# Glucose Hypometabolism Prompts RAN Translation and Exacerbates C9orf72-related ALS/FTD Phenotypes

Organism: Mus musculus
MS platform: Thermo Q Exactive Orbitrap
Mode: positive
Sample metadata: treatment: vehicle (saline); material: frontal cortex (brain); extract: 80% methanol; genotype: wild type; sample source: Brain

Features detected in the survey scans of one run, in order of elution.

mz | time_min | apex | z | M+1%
232.091 | 9.77 | 1.3e5 | - | -
84.044 | 9.77 | 3.8e4 | - | -
107.070 | 9.79 | 2.7e5 | - | -
74.060 | 9.81 | 2.1e5 | - | -
218.132 | 9.81 | 1.3e5 | - | -
115.063 | 9.81 | 1.2e5 | - | -
122.096 | 9.81 | 1.2e5 | - | -
307.109 | 9.81 | 6.2e4 | - | -
260.134 | 9.83 | 3.5e5 | - | -
186.105 | 9.83 | 2.9e5 | - | -
126.103 | 9.85 | 3.5e5 | - | -
245.135 | 9.85 | 1.2e5 | - | -
110.060 | 9.85 | 5.5e4 | - | -
74.060 | 9.87 | 2.9e5 | - | -
132.043 | 9.87 | 2.3e5 | - | -
132.031 | 9.87 | 1.4e5 | - | -
161.092 | 9.87 | 1.1e5 | - | -
383.146 | 9.87 | 9.1e4 | - | -
344.167 | 9.87 | 4.8e4 | - | -
132.097 | 9.89 | 4.0e5 | - | -
124.087 | 9.89 | 3.8e5 | - | -
252.077 | 9.89 | 1.9e5 | - | -
72.055 | 9.89 | 1.8e5 | - | -
131.162 | 9.89 | 1.4e5 | - | -
133.061 | 9.89 | 1.4e5 | - | -
129.068 | 9.89 | 5.5e4 | - | -
277.161 | 9.91 | 2.8e5 | - | -
176.040 | 9.91 | 1.8e5 | - | -
132.121 | 9.91 | 1.5e5 | - | -
287.145 | 9.91 | 1.1e5 | - | -
112.112 | 9.91 | 9.4e4 | - | -
285.082 | 9.91 | 8.8e4 | - | -
295.098 | 9.91 | 8.4e4 | - | -
88.112 | 9.91 | 3.6e4 | - | -
164.029 | 9.93 | 2.5e5 | - | -
210.053 | 9.93 | 2.1e5 | - | -
115.086 | 9.93 | 1.1e5 | - | -
178.058 | 9.95 | 3.7e5 | - | -
141.065 | 9.95 | 7.8e4 | - | -
124.075 | 9.95 | 6.2e4 | - | -
109.076 | 9.95 | 3.7e4 | - | -
236.112 | 9.97 | 2.9e5 | - | -
159.157 | 9.97 | 1.4e5 | - | -
168.122 | 9.97 | 1.0e5 | - | -
129.102 | 9.97 | 6.3e4 | - | -
189.123 | 9.99 | 3.9e5 | - | -
174.127 | 9.99 | 1.0e5 | - | -
136.075 | 9.99 | 1.0e5 | - | -
114.127 | 9.99 | 8.2e4 | - | -
124.039 | 9.99 | 8.1e4 | - | -
198.043 | 9.99 | 7.7e4 | - | -
200.040 | 9.99 | 7.1e4 | - | -
117.102 | 9.99 | 7.0e4 | - | -
128.081 | 9.99 | 6.7e4 | - | -
160.108 | 9.99 | 6.5e4 | - | -
240.108 | 9.99 | 6.3e4 | - | -
234.076 | 10.01 | 2.2e5 | - | -
186.123 | 10.01 | 8.5e4 | - | -
103.086 | 10.01 | 7.7e4 | - | -
400.243 | 10.01 | 3.7e4 | - | -
105.042 | 10.03 | 3.5e5 | - | -
195.122 | 10.03 | 1.4e5 | - | -
140.010 | 10.03 | 7.9e4 | - | -
162.076 | 10.03 | 6.4e4 | - | -
97.076 | 10.03 | 6.0e4 | - | -
235.024 | 10.03 | 6.0e4 | - | -
290.268 | 10.03 | 4.5e4 | - | -
269.039 | 10.05 | 2.6e5 | - | -
122.081 | 10.05 | 2.2e5 | - | -
176.091 | 10.05 | 2.2e5 | - | -
194.102 | 10.05 | 2.1e5 | - | -
291.021 | 10.05 | 1.4e5 | - | -
172.115 | 10.05 | 1.2e5 | - | -
279.118 | 10.05 | 8.4e4 | - | -
119.089 | 10.05 | 7.1e4 | - | -
198.123 | 10.05 | 6.6e4 | - | -
128.953 | 10.05 | 5.9e4 | - | -
228.231 | 10.05 | 4.9e4 | - | -
190.107 | 10.05 | 4.8e4 | - | -
169.097 | 10.05 | 4.6e4 | - | -
229.129 | 10.05 | 4.4e4 | - | -
110.027 | 10.07 | 3.4e5 | - | -
207.123 | 10.07 | 1.3e5 | - | -
322.106 | 10.07 | 1.1e5 | - | -
127.061 | 10.07 | 7.8e4 | - | -
106.086 | 10.07 | 7.2e4 | - | -
122.060 | 10.07 | 6.9e4 | - | -
218.102 | 10.07 | 6.2e4 | - | -
99.055 | 10.07 | 6.1e4 | - | -
245.074 | 10.07 | 5.5e4 | - | -
120.101 | 10.07 | 5.4e4 | - | -
207.079 | 10.07 | 5.1e4 | - | -
148.060 | 10.07 | 4.7e4 | - | -
184.090 | 10.07 | 4.7e4 | - | -
111.074 | 10.07 | 4.5e4 | - | -
172.133 | 10.07 | 4.4e4 | - | -
234.053 | 10.07 | 4.2e4 | - | -
120.055 | 10.07 | 4.1e4 | - | -
173.020 | 10.07 | 4.0e4 | - | -
146.980 | 10.09 | 3.4e5 | - | -
